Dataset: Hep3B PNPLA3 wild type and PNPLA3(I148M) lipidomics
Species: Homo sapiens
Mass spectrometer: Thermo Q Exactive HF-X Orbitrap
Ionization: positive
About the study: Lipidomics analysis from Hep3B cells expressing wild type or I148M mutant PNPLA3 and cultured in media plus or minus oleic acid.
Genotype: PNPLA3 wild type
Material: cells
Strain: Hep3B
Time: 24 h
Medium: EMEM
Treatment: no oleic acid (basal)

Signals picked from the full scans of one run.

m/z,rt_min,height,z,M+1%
836.7693,20.94,3.6e6,-,-
1775.6007,20.94,3.0e6,1,131
932.8589,20.94,2.5e6,1,56
891.7172,20.94,2.5e6,-,-
898.6378,20.94,2.4e6,-,-
629.5499,20.94,1.5e6,1,57
556.4417,20.94,1.1e6,-,-
512.3001,20.94,9.2e5,-,-
628.4989,20.94,8.9e5,-,-
883.0945,20.96,2.2e6,-,-
1742.5414,20.96,2.1e6,1,143
884.0839,20.96,1.6e6,-,-
899.6562,20.96,1.5e6,-,-
438.3782,20.96,1.2e6,-,-
222.7061,20.96,1.0e6,-,-
1539.3909,20.96,9.8e5,-,-
822.7545,20.96,8.8e5,-,-
686.6575,20.96,8.5e5,-,-
218.2111,20.96,8.0e5,-,-
391.2833,20.96,8.0e5,-,-
699.6024,20.97,3.9e6,1,46
978.8478,20.97,3.1e6,1,65
214.4040,20.97,2.6e6,-,-
540.4469,20.97,1.1e6,-,-
644.4940,20.97,1.1e6,-,-
216.4526,20.97,9.4e5,-,-
747.6624,20.97,9.1e5,-,-
891.3034,20.97,8.1e5,-,-
857.4194,20.99,5.3e6,-,-
872.2814,20.99,5.1e6,1,64
716.6325,20.99,4.9e6,-,-
1716.5183,20.99,4.7e6,1,96
865.8826,20.99,3.5e6,-,-
858.4062,20.99,3.2e6,-,-
1563.3985,20.99,2.9e6,1,91
967.8793,20.99,2.5e6,-,-
216.1959,20.99,1.9e6,-,-
760.6728,20.99,1.7e6,-,-
216.2023,20.99,1.5e6,-,-
908.8531,20.99,8.6e5,-,-
546.2842,20.99,7.8e5,-,-
563.5028,21.00,6.2e6,1,35
684.6110,21.00,2.2e6,-,-
1537.3850,21.00,1.6e6,1,80
976.9261,21.00,1.6e6,-,-
848.7759,21.00,1.5e6,-,-
703.6548,21.00,1.3e6,-,-
512.4154,21.00,1.0e6,-,-
216.4468,21.00,1.0e6,-,-
1830.6431,21.00,8.5e5,-,-
831.7298,21.01,2.9e6,-,-
1690.5058,21.01,2.6e6,1,119
845.9304,21.01,2.2e6,-,-
1646.5275,21.01,2.2e6,-,-
526.4311,21.01,1.8e6,-,-
1827.6293,21.01,1.3e6,-,-
846.9488,21.01,1.3e6,-,-
832.7180,21.01,1.2e6,-,-
537.4869,21.03,3.3e6,1,50
839.6944,21.03,1.9e6,-,-
209.6924,21.03,8.2e5,-,-
1804.6319,21.03,7.9e5,-,-
679.6341,21.03,7.7e5,-,-
859.7146,21.04,6.2e6,1,63
630.6178,21.04,1.8e6,-,-
914.8867,21.04,1.5e6,1,64
1051.9113,21.04,1.1e6,-,-
273.1846,21.04,6.2e5,-,-
729.6587,21.06,2.3e6,-,-
1036.8893,21.06,1.2e6,-,-
908.7757,21.06,1.1e6,-,-
726.6906,21.06,9.9e5,-,-
1027.9106,21.06,9.4e5,-,-
922.7898,21.06,7.7e5,-,-
985.8187,21.07,4.1e6,1,69
419.3151,21.07,1.8e6,-,-
1032.8940,21.07,1.5e6,1,93
1001.7929,21.07,1.4e6,-,-
1009.8878,21.07,1.3e6,-,-
658.5093,21.07,1.2e6,-,-
271.1513,21.07,1.0e6,-,-
234.0969,21.07,8.7e5,-,-
537.5350,21.07,7.7e5,-,-
761.5863,21.07,7.3e5,-,-
672.5252,21.07,7.1e5,-,-
256.2631,21.07,5.3e5,-,-
742.6487,21.09,4.5e6,-,-
707.6053,21.09,1.2e6,-,-
994.8794,21.09,1.1e6,-,-
211.1326,21.09,8.0e5,-,-
285.2420,21.09,5.2e5,-,-
205.0745,21.09,4.8e5,-,-
723.6009,21.10,4.7e6,1,59
968.8649,21.10,3.4e6,1,72
1010.8743,21.10,2.7e6,1,61
975.7771,21.10,2.6e6,1,67
995.8791,21.10,1.2e6,1,98
730.6607,21.10,1.1e6,-,-
1028.9165,21.10,9.2e5,-,-
504.0404,21.10,7.6e5,-,-
1052.9180,21.10,7.2e5,-,-
951.7764,21.12,4.3e6,1,64
666.6580,21.12,2.2e6,-,-
666.6007,21.12,2.2e6,-,-
939.2034,21.12,1.6e6,-,-
604.6029,21.12,1.6e6,1,44
1868.6687,21.12,1.5e6,-,-
719.6479,21.12,1.4e6,-,-
282.2787,21.12,1.3e6,-,-
600.4674,21.12,9.7e5,-,-
400.3209,21.12,7.8e5,-,-
703.6254,21.13,6.4e6,-,-
1842.6510,21.13,2.5e6,1,164
922.6020,21.13,1.7e6,-,-
1796.5878,21.15,5.4e6,1,111
896.9358,21.15,5.4e6,-,-
912.8373,21.15,4.7e6,1,71
946.8764,21.15,4.3e6,1,83
897.9221,21.15,3.2e6,-,-
702.6503,21.15,3.0e6,-,-
1000.8991,21.15,1.3e6,-,-
964.9086,21.15,1.1e6,-,-
226.2035,21.16,2.4e6,-,-
226.2103,21.16,1.9e6,-,-
1816.6387,21.16,1.5e6,-,-
226.4545,21.16,1.3e6,-,-
1770.5660,21.18,5.3e6,1,134
945.8622,21.18,3.2e6,-,-
226.4608,21.18,1.4e6,-,-
887.5002,21.19,3.3e6,-,-
584.4721,21.19,1.3e6,-,-
384.3251,21.19,1.2e6,-,-
899.7444,21.21,6.4e6,1,49
871.2447,21.21,5.4e6,-,-
219.7063,21.21,3.2e6,-,-
219.9567,21.21,1.7e6,-,-
219.6996,21.22,3.8e6,-,-
219.9507,21.22,2.3e6,-,-
302.7914,21.22,1.8e6,-,-
1475.3684,21.24,4.2e6,1,102
214.4047,21.24,3.5e6,-,-
640.6023,21.24,1.7e6,-,-
1718.5382,21.25,6.1e6,1,91
214.4009,21.25,4.2e6,-,-
213.1959,21.27,3.5e6,-,-
852.3461,21.27,2.9e6,3,164
213.2023,21.27,2.9e6,-,-
658.5954,21.27,1.8e6,-,-
213.4527,21.27,1.7e6,-,-
213.4470,21.27,1.6e6,-,-
540.4471,21.27,1.1e6,-,-
1501.3845,21.28,5.7e6,1,107
845.5623,21.28,3.8e6,-,-
860.1325,21.28,3.7e6,-,-
964.9217,21.28,1.9e6,-,-
482.4048,21.28,1.7e6,-,-
1449.3540,21.29,4.6e6,1,81
1315.2023,21.29,3.3e6,1,61
861.1462,21.29,2.1e6,-,-
614.4835,21.29,2.1e6,-,-
846.5547,21.29,2.1e6,-,-
1727.5994,21.29,1.8e6,-,-
980.8642,21.29,1.3e6,-,-
644.4935,21.29,1.1e6,-,-
1237.1554,21.31,3.3e6,1,99
910.7905,21.31,2.3e6,-,-
1859.7232,21.31,1.9e6,1,168
215.1792,21.31,1.3e6,-,-
438.3787,21.31,1.1e6,-,-
1527.3986,21.31,9.4e5,-,-
1289.1869,21.32,4.5e6,1,96
614.5864,21.32,3.9e6,1,43
1194.1128,21.32,2.8e6,1,104
968.8684,21.32,2.4e6,1,67
1216.0949,21.32,1.7e6,-,-
243.2106,21.32,1.6e6,-,-
257.2259,21.32,1.4e6,-,-
287.2730,21.32,1.3e6,-,-
259.2417,21.32,1.3e6,-,-
1833.7127,21.32,1.2e6,1,170
1886.7419,21.32,1.2e6,-,-
723.5102,21.32,1.1e6,-,-
1865.6808,21.32,9.1e5,-,-
247.2412,21.32,8.5e5,-,-
217.1949,21.32,8.2e5,-,-
367.3355,21.32,7.7e5,-,-
641.6034,21.32,7.6e5,-,-
697.5897,21.34,1.5e6,1,59
826.7768,21.34,6.9e5,-,-
848.7699,21.34,4.9e5,-,-
383.3668,21.36,1.9e6,-,-
838.7831,21.36,1.3e6,-,-
1341.2182,21.36,1.2e6,1,127
954.8472,21.36,1.1e6,1,74
744.6662,21.36,9.7e5,-,-
949.8181,21.36,9.1e5,1,84
746.6580,21.37,3.4e6,1,35
724.6044,21.37,3.0e6,-,-
890.8168,21.37,2.9e6,1,76
383.3304,21.37,1.8e6,-,-
1032.8924,21.37,1.3e6,1,73
246.2425,21.37,6.2e5,-,-
939.7775,21.38,2.5e6,1,57
974.8729,21.38,2.5e6,1,75
935.8023,21.38,1.5e6,1,83
961.8180,21.38,1.5e6,1,78
1367.2341,21.38,1.3e6,1,86
1753.6152,21.38,9.5e5,1,121
739.5735,21.38,8.5e5,-,-
211.1327,21.38,7.2e5,-,-
1393.2494,21.38,5.9e5,-,-
589.5553,21.38,5.5e5,-,-
1006.8783,21.40,3.7e6,1,81
862.8208,21.40,2.5e6,1,56
504.0406,21.40,8.5e5,-,-
1567.4326,21.40,6.6e5,1,98
424.3627,21.40,5.1e5,-,-
619.5657,21.41,4.2e6,1,52
591.5342,21.41,3.8e6,1,42
864.7985,21.41,3.0e6,1,69
1728.6017,21.41,1.5e6,1,65
1793.6462,21.41,1.3e6,1,136
942.8482,21.41,1.3e6,1,70
876.8008,21.41,1.2e6,1,63
760.5825,21.41,1.1e6,-,-
851.7882,21.41,1.0e6,-,-
902.8176,21.41,9.6e5,-,-
732.5492,21.41,8.8e5,-,-
664.6428,21.41,5.0e5,-,-
585.4763,21.41,4.7e5,-,-
913.7615,21.43,5.3e6,1,58
1767.6310,21.43,2.3e6,1,136
885.0791,21.43,1.1e6,-,-
900.6877,21.43,1.1e6,-,-
204.0977,21.43,6.8e5,-,-
571.4603,21.43,6.3e5,-,-
645.6298,21.43,5.1e5,-,-
836.8056,21.44,3.6e6,1,58
970.8791,21.44,3.0e6,1,74
1034.9101,21.44,2.8e6,1,77
563.5392,21.44,1.6e6,1,45
271.1514,21.44,1.2e6,-,-
702.5360,21.44,1.1e6,-,-
901.7027,21.44,7.8e5,-,-
886.0698,21.44,7.1e5,-,-
223.2040,21.44,5.8e5,-,-
1741.6163,21.46,1.6e6,1,121
218.2113,21.46,6.2e5,-,-
593.5497,21.47,6.3e6,1,34
922.8417,21.47,4.7e6,1,64
565.5185,21.47,3.9e6,1,45
887.7462,21.47,3.6e6,1,56
1265.1868,21.47,1.7e6,1,99
1715.5997,21.47,1.4e6,1,90
381.3514,21.47,5.7e5,-,-
988.8376,21.47,5.5e5,-,-
761.5862,21.47,5.2e5,-,-
723.6010,21.49,5.8e6,-,-
654.6180,21.49,2.8e6,1,57
980.8634,21.49,2.3e6,1,78
1504.4039,21.49,1.0e6,-,-
756.6647,21.49,9.0e5,-,-
1317.2184,21.49,6.9e5,1,117
859.4058,21.49,6.4e5,-,-
672.5257,21.49,6.3e5,-,-
874.3259,21.49,5.7e5,-,-
226.9513,21.49,5.7e5,-,-
1291.2026,21.50,6.7e6,1,91
1593.4471,21.50,1.7e6,1,119
996.8947,21.50,1.1e6,1,69
810.7908,21.50,9.7e5,1,78
680.6364,21.50,6.2e5,-,-
383.3304,21.52,1.0e6,-,-
420.3183,21.52,8.4e5,-,-
247.2417,21.52,7.3e5,-,-
203.1793,21.52,6.2e5,-,-
765.5937,21.53,2.6e6,1,49
727.6383,21.53,2.4e6,1,53
772.6817,21.53,1.9e6,1,38
243.2107,21.53,1.8e6,-,-
257.2262,21.53,1.6e6,-,-
632.6341,21.53,1.3e6,1,60
215.1793,21.53,1.2e6,-,-
287.2730,21.53,1.2e6,-,-
259.2419,21.53,1.2e6,-,-
229.1949,21.53,8.4e5,-,-
1407.2659,21.53,8.0e5,1,99
679.6338,21.53,7.5e5,-,-
233.2261,21.53,6.3e5,-,-
219.2105,21.53,5.7e5,-,-
659.5126,21.53,4.9e5,-,-
800.6905,21.55,1.6e6,1,53
1476.2454,21.55,1.5e6,1,124
1685.5107,21.55,1.4e6,1,113
979.8083,21.55,1.3e6,1,62
987.9010,21.55,1.1e6,-,-
371.3152,21.55,5.9e5,-,-
1659.4951,21.56,4.7e6,1,130
659.5968,21.56,4.3e6,1,48
963.8342,21.56,3.4e6,1,84
1014.9050,21.56,1.7e6,1,55
512.4155,21.56,9.7e5,-,-
1498.3152,21.56,9.7e5,-,-
708.6080,21.56,5.5e5,-,-
953.7928,21.58,5.4e6,1,67
974.9095,21.58,2.7e6,1,54
631.5651,21.58,2.1e6,1,36
1355.2337,21.58,1.6e6,1,101
1874.7148,21.58,1.5e6,1,92
925.5788,21.58,8.2e5,-,-
233.2114,21.58,7.5e5,-,-
688.6343,21.58,7.2e5,-,-
770.6807,21.59,5.7e6,1,69
1847.6945,21.59,4.0e6,1,134
1633.4803,21.59,1.8e6,1,98
924.5888,21.59,1.3e6,-,-
941.2526,21.59,1.2e6,1,59
1827.6373,21.61,1.9e6,1,47
661.6112,21.61,1.1e6,-,-
639.5816,21.61,9.0e5,-,-
1000.9011,21.61,8.9e5,-,-
746.5624,21.61,8.5e5,-,-
546.2846,21.61,7.4e5,-,-
512.3004,21.61,7.3e5,-,-
468.3889,21.61,7.3e5,-,-
549.4867,21.61,7.0e5,-,-
956.8632,21.62,4.7e6,1,74
603.5346,21.62,1.4e6,1,54
384.3254,21.62,1.0e6,-,-
408.3681,21.62,8.9e5,-,-
743.6771,21.62,7.8e5,-,-
527.4345,21.62,5.4e5,-,-
948.8941,21.64,4.4e6,1,58
914.8880,21.64,2.8e6,-,-
1800.6165,21.64,2.6e6,1,105
666.5996,21.64,2.0e6,-,-
570.4573,21.64,1.8e6,-,-
1018.9740,21.64,1.4e6,1,80
1022.9312,21.64,7.9e5,-,-
674.6181,21.64,6.9e5,-,-
640.5856,21.64,6.1e5,-,-
577.5183,21.65,5.8e6,1,52
898.9134,21.65,3.1e6,-,-
899.9043,21.65,2.1e6,-,-
214.4025,21.65,2.0e6,-,-
915.9027,21.65,2.0e6,-,-
226.7074,21.65,1.6e6,-,-
658.5098,21.65,1.4e6,-,-
226.7142,21.65,1.3e6,-,-
1816.5915,21.65,9.8e5,-,-
234.0970,21.65,8.9e5,-,-
226.9648,21.65,8.4e5,-,-
1774.6016,21.67,2.6e6,1,101
352.2454,21.67,1.1e6,-,-
226.9585,21.67,8.1e5,-,-
901.7617,21.68,6.3e6,1,67
992.9565,21.68,8.9e5,-,-
218.2113,21.68,8.8e5,-,-
551.5027,21.69,5.6e6,1,30
922.8749,21.69,3.9e6,1,59
873.2383,21.69,3.6e6,-,-
888.5271,21.69,3.4e6,-,-
1010.9104,21.69,3.4e6,1,82
889.5416,21.69,2.1e6,-,-
874.2269,21.69,2.0e6,-,-
220.2038,21.69,1.4e6,-,-
220.2102,21.69,1.2e6,-,-
881.3166,21.69,1.0e6,-,-
256.2631,21.69,1.0e6,-,-
686.6569,21.69,7.9e5,-,-
383.3668,21.71,2.1e6,-,-
1565.4971,21.71,1.4e6,-,-
663.6071,21.71,1.1e6,-,-
1300.2623,21.72,3.6e6,1,91
1338.2703,21.72,3.6e6,1,116
758.6803,21.72,3.0e6,-,-
680.6331,21.72,2.8e6,-,-
759.6724,21.72,2.0e6,-,-
1531.4300,21.72,1.6e6,1,85
1027.9116,21.72,1.1e6,-,-
972.8946,21.74,6.7e6,1,76
1316.2939,21.74,4.5e6,1,128
674.6707,21.74,4.4e6,-,-
658.6509,21.74,1.5e6,-,-
1952.8677,21.74,1.4e6,-,-
220.5433,21.74,1.1e6,-,-
1959.9096,21.74,1.1e6,-,-
271.2415,21.74,9.7e5,-,-
681.4828,21.74,8.9e5,-,-
1309.2501,21.75,5.5e6,1,101
1982.9247,21.75,3.6e6,-,-
313.2887,21.75,3.0e6,-,-
1331.2271,21.75,2.5e6,1,86
205.1948,21.75,1.5e6,-,-
1950.8617,21.75,1.1e6,-,-
1025.9890,21.75,9.6e5,-,-
215.1793,21.77,6.4e6,1,22
273.2574,21.77,4.7e6,1,20
229.1949,21.77,4.7e6,1,15
371.4354,21.77,4.4e6,-,-
